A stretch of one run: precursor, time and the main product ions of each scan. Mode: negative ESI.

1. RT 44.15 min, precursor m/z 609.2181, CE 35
(195.0389 9)|(401.3565 7)|(413.3137 13)|(417.1889 7)|(427.2943 13)|(445.2963 26)
(465.3093 5)|(471.2438 8)|(493.2387 17)|(537.1616 100)|(565.1461 38)|(575.3061 7)
(590.4707 4)|(591.2642 16)

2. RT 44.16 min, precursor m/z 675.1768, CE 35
(199.1939 14)|(344.0450 18)|(345.2758 15)|(363.2751 16)|(382.6829 15)|(384.2628 61)
(406.0001 15)|(458.3008 10)|(488.3186 9)|(508.1804 13)|(554.4269 19)|(631.5795 20)
(632.2477 100)|(658.3613 14)

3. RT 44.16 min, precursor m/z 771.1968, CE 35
(299.1521 33)|(407.2188 32)|(431.2208 42)|(563.1736 33)|(574.4766 33)|(609.5378 33)
(722.2802 49)|(724.4901 36)|(725.3250 40)|(726.6646 68)|(727.5640 100)|(734.2303 45)
(752.1486 68)|(753.5297 51)

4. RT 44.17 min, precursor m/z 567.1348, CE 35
(399.2064 50)|(400.1909 100)|(401.2817 25)|(417.2477 33)|(418.2487 68)|(419.2375 18)
(432.3070 4)|(465.3104 17)|(524.2983 3)|(525.3120 2)|(535.3580 2)|(536.2452 19)
(537.3141 6)

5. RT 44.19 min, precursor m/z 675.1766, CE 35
(311.1971 47)|(312.2669 26)|(343.1694 48)|(345.3812 38)|(383.0841 64)|(384.1763 68)
(507.1698 28)|(508.2245 46)|(511.3988 30)|(513.3862 25)|(588.0969 39)|(630.5086 57)
(631.4531 65)|(632.3514 100)

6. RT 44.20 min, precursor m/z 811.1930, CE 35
(767.3718 100)

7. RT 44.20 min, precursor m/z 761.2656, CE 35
(345.2357 3)|(483.2063 3)|(507.5571 3)|(553.2635 100)|(565.3506 4)|(597.4262 5)
(598.3499 6)|(599.2156 8)|(639.2915 3)|(673.3460 4)|(714.7604 8)|(717.3006 7)
(725.3376 57)|(731.2738 3)

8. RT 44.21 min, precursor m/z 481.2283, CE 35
(187.1144 4)|(331.2928 9)|(349.2445 100)|(350.3203 2)|(391.4315 3)|(463.3587 10)

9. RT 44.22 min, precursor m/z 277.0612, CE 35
(205.0606 100)|(233.0835 10)

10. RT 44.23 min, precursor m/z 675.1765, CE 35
(283.1869 21)|(311.0454 50)|(312.1370 18)|(343.2162 25)|(345.0583 23)|(383.0657 58)
(384.2491 100)|(508.4702 40)|(588.1109 59)|(599.1945 36)|(616.5651 16)|(630.4873 19)
(631.4019 30)|(632.1739 77)

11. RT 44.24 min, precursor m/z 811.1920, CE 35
(767.2226 100)

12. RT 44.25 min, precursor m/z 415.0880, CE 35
(327.1412 7)|(335.0814 2)|(353.1064 2)|(369.2190 4)|(371.1292 100)|(397.1491 2)

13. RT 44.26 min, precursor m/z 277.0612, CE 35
(205.0514 100)|(233.0810 11)

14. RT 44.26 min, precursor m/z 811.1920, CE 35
(767.2868 100)

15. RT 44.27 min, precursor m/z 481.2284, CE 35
(187.1542 4)|(331.3746 11)|(349.2473 100)|(350.3859 3)|(391.2839 2)|(463.2738 11)

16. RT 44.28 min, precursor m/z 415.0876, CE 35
(327.1667 6)|(369.3701 2)|(371.1948 100)|(397.1985 6)

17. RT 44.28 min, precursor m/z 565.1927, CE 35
(271.1706 5)|(327.2326 19)|(339.2587 24)|(356.9810 4)|(359.0682 6)|(361.2474 100)
(389.4576 2)|(403.1810 5)|(433.1175 2)|(491.5170 3)|(505.2011 3)|(521.2646 3)
(529.3872 5)|(547.3648 3)

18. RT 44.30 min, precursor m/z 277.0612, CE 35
(205.0411 100)|(233.0750 10)

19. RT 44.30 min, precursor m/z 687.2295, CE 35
(311.1138 5)|(535.3638 7)|(543.2755 94)|(585.3126 19)|(625.2693 4)|(639.1782 2)
(657.2747 5)|(668.7086 4)|(669.3796 100)

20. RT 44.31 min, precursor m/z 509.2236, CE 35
(283.0828 2)|(463.2654 100)|(465.2686 3)

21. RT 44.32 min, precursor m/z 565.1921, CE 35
(269.1665 3)|(271.1767 7)|(327.2051 15)|(339.1545 44)|(359.1877 9)|(361.3314 100)
(369.2225 3)|(403.3599 4)|(505.3851 4)|(518.9680 4)|(521.3443 6)|(523.2638 2)
(529.4129 5)|(547.3900 8)

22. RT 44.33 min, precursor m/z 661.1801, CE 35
(439.2706 5)|(457.2680 6)|(539.1999 100)|(617.5101 3)

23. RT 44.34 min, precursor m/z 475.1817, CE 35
(216.1179 3)|(231.0851 7)|(243.0784 3)|(267.2017 2)|(268.2466 2)|(295.1105 3)
(415.3081 3)|(429.1760 9)|(431.2553 100)|(457.2105 6)

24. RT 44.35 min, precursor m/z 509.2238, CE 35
(347.3357 2)|(463.3061 100)

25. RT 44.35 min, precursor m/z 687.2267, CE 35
(311.2084 4)|(535.3550 6)|(543.2509 100)|(585.3372 17)|(625.2523 4)|(639.2739 2)
(657.3710 3)|(669.3146 45)

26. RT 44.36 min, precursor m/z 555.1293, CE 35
(205.1352 34)|(219.0952 82)|(277.1146 61)|(333.0375 39)|(351.3108 37)|(400.4532 20)
(401.2443 26)|(507.4684 32)|(509.2238 54)|(511.1472 82)|(513.3662 63)|(519.4144 45)
(525.2396 65)|(537.1422 100)

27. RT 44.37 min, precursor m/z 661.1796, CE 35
(439.3096 5)|(457.2472 5)|(539.2390 100)|(617.4296 5)

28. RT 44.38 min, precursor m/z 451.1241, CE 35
(152.9846 9)|(167.0455 7)|(297.0826 83)|(311.1112 100)

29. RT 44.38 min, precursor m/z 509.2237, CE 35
(463.3776 100)|(465.1401 4)|(491.0793 4)

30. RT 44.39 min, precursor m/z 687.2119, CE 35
(311.1059 3)|(535.2964 7)|(543.2651 100)|(585.3166 19)|(625.3332 6)|(639.3878 2)
(669.2871 23)

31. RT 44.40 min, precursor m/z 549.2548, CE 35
(207.0604 9)|(311.2099 14)|(373.2700 100)|(387.2426 7)|(417.3287 45)|(429.3464 7)
(461.0388 11)|(469.3174 11)|(487.3685 15)|(489.2641 46)|(503.4390 62)|(505.1022 39)
(507.2734 9)|(531.3768 45)

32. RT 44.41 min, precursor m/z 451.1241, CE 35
(153.0383 10)|(167.0455 9)|(297.1101 89)|(311.1890 100)

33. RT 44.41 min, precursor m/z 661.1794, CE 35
(439.3269 5)|(457.2999 6)|(539.2290 100)|(617.3311 4)

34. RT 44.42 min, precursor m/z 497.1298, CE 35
(279.0596 19)|(315.1469 13)|(335.0107 19)|(340.1862 16)|(377.2094 12)|(411.2665 50)
(419.3007 19)|(438.3104 13)|(450.1523 19)|(451.4098 76)|(452.2314 15)|(453.1608 100)
(478.3315 42)|(479.3045 42)

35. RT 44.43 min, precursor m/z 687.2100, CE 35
(311.1285 4)|(535.2998 8)|(543.2715 100)|(585.3535 20)|(625.2853 5)|(639.2892 2)
(669.3523 13)

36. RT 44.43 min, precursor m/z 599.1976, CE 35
(307.0709 2)|(325.1931 2)|(435.2737 5)|(439.3200 27)|(457.2361 100)|(555.3204 2)

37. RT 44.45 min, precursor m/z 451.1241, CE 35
(153.0194 8)|(167.0401 7)|(297.1085 81)|(311.1221 100)

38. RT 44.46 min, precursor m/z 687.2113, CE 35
(311.1375 3)|(535.2886 8)|(543.2503 100)|(585.2670 21)|(625.3194 6)|(639.2669 2)
(669.2711 9)

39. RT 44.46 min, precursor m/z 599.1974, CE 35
(435.3007 4)|(439.2931 26)|(457.2607 100)|(555.1812 2)|(581.3298 3)

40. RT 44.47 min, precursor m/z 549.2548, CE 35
(160.8110 7)|(225.2081 7)|(241.1324 22)|(311.1508 11)|(373.3351 42)|(387.1656 23)
(417.3770 82)|(459.3569 7)|(475.1810 6)|(489.3975 29)|(503.2869 100)|(505.2067 27)
(507.4335 15)|(531.3699 38)

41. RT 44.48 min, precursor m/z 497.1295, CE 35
(184.9674 8)|(297.3040 6)|(311.2386 9)|(320.8102 14)|(377.2465 12)|(391.2570 7)
(401.1416 7)|(409.2671 7)|(423.4296 8)|(437.2219 9)|(451.3104 49)|(453.2177 100)
(461.4018 9)|(479.0369 17)

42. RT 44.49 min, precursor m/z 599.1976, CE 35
(255.1063 2)|(435.3143 4)|(439.2591 25)|(457.1724 100)

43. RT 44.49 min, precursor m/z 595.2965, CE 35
(285.1931 3)|(287.0095 4)|(373.1701 10)|(419.4684 3)|(491.2728 3)|(506.1694 3)
(549.3588 100)|(551.2231 10)|(577.2988 4)

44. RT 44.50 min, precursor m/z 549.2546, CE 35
(241.1066 15)|(311.1109 24)|(369.3132 9)|(373.2110 28)|(387.2841 25)|(417.4415 100)
(451.3448 10)|(487.4279 9)|(489.2708 47)|(491.4013 9)|(503.3808 92)|(505.3854 34)
(507.3329 13)|(531.3019 81)

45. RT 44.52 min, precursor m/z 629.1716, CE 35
(215.8869 12)|(240.9735 5)|(245.3104 3)|(255.1008 4)|(257.0166 5)|(457.1495 5)
(517.1630 5)|(543.1164 4)|(568.8505 3)|(574.1273 3)|(585.2558 100)|(601.6696 4)
(611.1417 16)|(611.7997 5)

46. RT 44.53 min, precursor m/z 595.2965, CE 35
(373.0649 14)|(506.2202 5)|(507.0925 3)|(549.3545 100)|(551.2698 11)|(577.3315 4)

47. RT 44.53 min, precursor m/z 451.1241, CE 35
(153.0889 10)|(167.0280 8)|(297.1566 100)|(298.1145 22)|(311.1028 93)|(312.1405 30)

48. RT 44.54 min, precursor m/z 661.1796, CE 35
(439.1854 4)|(440.3165 3)|(457.2246 7)|(458.3937 3)|(539.2135 100)|(540.2186 67)
(617.3608 12)|(618.4726 3)|(640.2776 4)

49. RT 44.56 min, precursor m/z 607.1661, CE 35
(177.0319 2)|(277.1808 6)|(307.1804 3)|(429.2807 11)|(439.1942 100)|(457.2847 66)
(471.2897 19)|(575.2214 5)

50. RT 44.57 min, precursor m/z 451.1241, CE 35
(152.9548 10)|(167.0716 7)|(297.1458 100)|(298.1406 19)|(311.1145 100)|(312.1276 26)

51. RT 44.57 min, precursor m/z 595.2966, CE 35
(285.0934 5)|(286.1128 5)|(287.0851 5)|(373.2468 63)|(433.4180 4)|(446.3851 3)
(506.0136 15)|(507.4276 5)|(521.2181 4)|(549.3597 100)|(551.0403 21)|(551.6575 7)
(564.4105 5)|(577.4512 6)

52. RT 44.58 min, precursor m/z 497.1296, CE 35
(322.1212 15)|(411.4492 25)|(412.3199 20)|(420.0414 13)|(426.2902 10)|(437.4071 23)
(452.6984 68)|(453.4410 100)|(454.4348 62)|(462.3756 20)|(465.4824 25)|(469.3351 24)
(479.3214 13)|(480.3845 23)

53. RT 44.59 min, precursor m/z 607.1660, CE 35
(176.9655 3)|(277.1009 5)|(307.2375 4)|(429.3172 11)|(439.1848 100)|(457.1986 63)
(471.2897 19)|(475.1798 5)|(575.3265 4)

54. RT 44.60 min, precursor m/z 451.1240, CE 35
(152.9484 9)|(167.0023 9)|(297.1322 100)|(298.1402 36)|(311.1107 92)|(312.1920 51)

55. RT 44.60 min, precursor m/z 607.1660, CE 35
(267.1788 3)|(277.1335 4)|(307.2005 3)|(325.1319 2)|(429.1860 11)|(439.2285 100)
(440.2051 28)|(457.2479 58)|(458.3207 15)|(471.3131 14)|(472.2942 6)|(575.3071 7)
(576.3586 2)

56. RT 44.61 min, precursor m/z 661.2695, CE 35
(439.3063 4)|(457.2186 6)|(539.2126 100)|(617.4756 19)

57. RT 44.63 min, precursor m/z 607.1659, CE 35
(177.1090 3)|(267.1301 2)|(277.1732 3)|(307.2653 3)|(325.2099 4)|(429.3221 11)
(439.2684 100)|(440.2773 23)|(457.2250 61)|(458.2605 18)|(471.2255 20)|(472.2601 4)
(575.3291 7)|(576.2835 2)

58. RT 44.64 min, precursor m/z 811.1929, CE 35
(767.2767 100)|(768.2794 51)

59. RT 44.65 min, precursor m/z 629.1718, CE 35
(184.8979 5)|(337.1492 7)|(364.9833 6)|(421.0745 9)|(424.8969 5)|(445.2775 6)
(461.3094 7)|(518.2065 8)|(535.3565 6)|(583.6608 5)|(585.2034 43)|(586.3680 100)
(611.3712 19)|(612.3732 4)

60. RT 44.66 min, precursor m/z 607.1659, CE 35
(177.1455 2)|(267.1302 3)|(277.1139 4)|(307.1457 4)|(325.2124 3)|(429.2267 11)
(439.1953 100)|(440.2925 24)|(457.2286 66)|(458.3168 16)|(471.1746 18)|(472.2302 3)
(475.2321 4)|(575.2697 8)

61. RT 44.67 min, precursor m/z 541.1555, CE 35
(159.9571 4)|(173.0095 2)|(203.0480 100)

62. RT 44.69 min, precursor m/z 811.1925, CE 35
(767.2841 82)|(768.4151 100)

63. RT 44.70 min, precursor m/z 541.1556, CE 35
(159.9788 7)|(172.8986 2)|(203.1319 100)|(337.2202 2)|(523.2131 3)|(526.0511 5)

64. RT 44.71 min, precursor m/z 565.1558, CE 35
(271.0833 100)|(385.2568 5)|(445.3075 2)|(491.4177 2)|(529.4886 7)

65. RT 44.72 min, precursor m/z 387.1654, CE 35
(181.0477 29)|(183.1449 31)|(202.9698 4)|(225.1021 62)|(327.1965 100)|(341.2168 10)
(342.8390 2)|(345.1786 75)

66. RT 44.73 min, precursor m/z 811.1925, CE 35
(767.3034 72)|(768.3110 100)

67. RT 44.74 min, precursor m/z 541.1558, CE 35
(159.9758 6)|(203.0287 100)

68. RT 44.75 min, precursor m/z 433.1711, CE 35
(269.1220 11)|(270.1023 14)|(271.1587 7)|(387.1374 100)|(415.1712 3)

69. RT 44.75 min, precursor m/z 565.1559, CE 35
(271.0840 100)|(385.1791 4)|(445.2742 2)|(529.3996 5)

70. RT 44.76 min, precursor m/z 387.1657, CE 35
(161.0676 2)|(181.1475 11)|(183.0452 20)|(225.1786 27)|(327.1588 100)|(341.2189 11)
(345.2209 59)

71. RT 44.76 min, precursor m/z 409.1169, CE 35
(239.1228 2)|(240.9982 100)|(257.0050 8)

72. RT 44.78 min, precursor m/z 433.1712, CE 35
(269.0899 10)|(270.1255 20)|(271.1549 4)|(387.1642 100)

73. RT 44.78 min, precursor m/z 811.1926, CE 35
(767.2303 100)

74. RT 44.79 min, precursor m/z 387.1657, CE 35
(181.1000 9)|(183.1292 24)|(225.1029 17)|(327.1602 100)|(341.2296 10)|(345.1957 64)

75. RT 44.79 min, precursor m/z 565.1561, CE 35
(229.1311 2)|(271.0738 100)|(385.2184 4)|(529.4813 3)

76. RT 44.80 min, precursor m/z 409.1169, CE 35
(239.0522 3)|(240.9897 100)|(257.0775 7)

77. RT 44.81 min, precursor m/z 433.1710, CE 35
(269.1021 7)|(270.1046 12)|(271.2040 2)|(387.1337 100)

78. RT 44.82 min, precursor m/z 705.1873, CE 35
(209.0202 6)|(413.2039 100)|(431.2190 6)|(569.1533 2)|(570.2996 3)|(616.8259 15)
(623.4194 2)|(641.3669 5)|(657.5829 2)|(659.5068 4)|(660.3411 4)|(661.2123 10)
(686.4984 4)|(687.4733 6)

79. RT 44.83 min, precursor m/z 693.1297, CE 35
(269.2077 2)|(649.1720 100)

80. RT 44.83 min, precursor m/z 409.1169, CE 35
(239.0919 2)|(240.9659 100)|(257.1074 5)

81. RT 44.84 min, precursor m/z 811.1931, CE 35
(767.2630 100)

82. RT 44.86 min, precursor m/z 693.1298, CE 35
(649.2040 100)

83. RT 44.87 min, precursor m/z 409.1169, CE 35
(138.9497 3)|(167.0133 2)|(240.9751 100)|(241.9998 63)|(242.9838 59)|(256.9944 8)
(257.9893 5)|(259.1239 6)|(367.1869 10)

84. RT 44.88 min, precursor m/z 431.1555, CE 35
(269.0746 100)|(311.1930 3)

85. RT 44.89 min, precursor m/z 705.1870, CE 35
(209.1645 6)|(413.1784 100)|(616.8968 9)|(660.5298 2)|(661.1453 5)

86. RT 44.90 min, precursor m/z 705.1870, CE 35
(209.1675 9)|(371.2771 2)|(413.2133 100)|(414.3062 49)|(616.7058 9)|(617.7973 10)
(642.6653 2)|(659.0915 2)|(660.2027 4)|(661.1728 4)|(662.2078 2)|(687.2738 3)
(688.2471 2)

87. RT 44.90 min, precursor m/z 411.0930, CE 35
(150.9879 3)|(239.0449 5)|(240.9355 100)|(241.9984 55)|(243.0871 66)|(257.0854 9)
(258.0794 5)|(259.0806 6)|(367.1981 38)|(393.2282 6)

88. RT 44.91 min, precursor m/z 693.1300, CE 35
(649.2473 100)|(675.0202 3)

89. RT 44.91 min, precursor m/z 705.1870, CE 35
(395.3889 11)|(413.2143 68)|(414.3062 52)|(415.3189 100)|(457.3806 7)|(531.3173 11)
(585.3441 9)|(618.8149 7)|(659.1348 11)|(661.1685 12)|(663.6360 22)|(674.7856 7)
(677.1533 10)|(689.1350 38)

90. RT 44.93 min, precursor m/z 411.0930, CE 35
(240.9653 96)|(242.0172 39)|(243.0806 100)|(257.0367 15)|(259.1437 12)|(291.1799 2)
(339.1088 2)|(349.2336 3)|(367.1413 6)|(396.2588 3)

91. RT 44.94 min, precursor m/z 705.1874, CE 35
(209.1583 7)|(210.2034 5)|(373.2683 5)|(413.1785 61)|(414.2161 61)|(415.2618 100)
(439.1562 8)|(457.3235 5)|(503.0758 5)|(618.8128 8)|(633.5563 5)|(660.9341 6)
(663.0732 24)|(689.1996 21)

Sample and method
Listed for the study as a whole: Petroselinum crispum, blank sample
Acquired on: LTQ-FT (Thermo Fisher Scientific)
Sample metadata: treatment: cultivation shelf grown, 15N labeled; organism: Petroselinum crispum; tissue: root; cultivar: Paramount
Data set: LC-MS analysis of parsley
Accession: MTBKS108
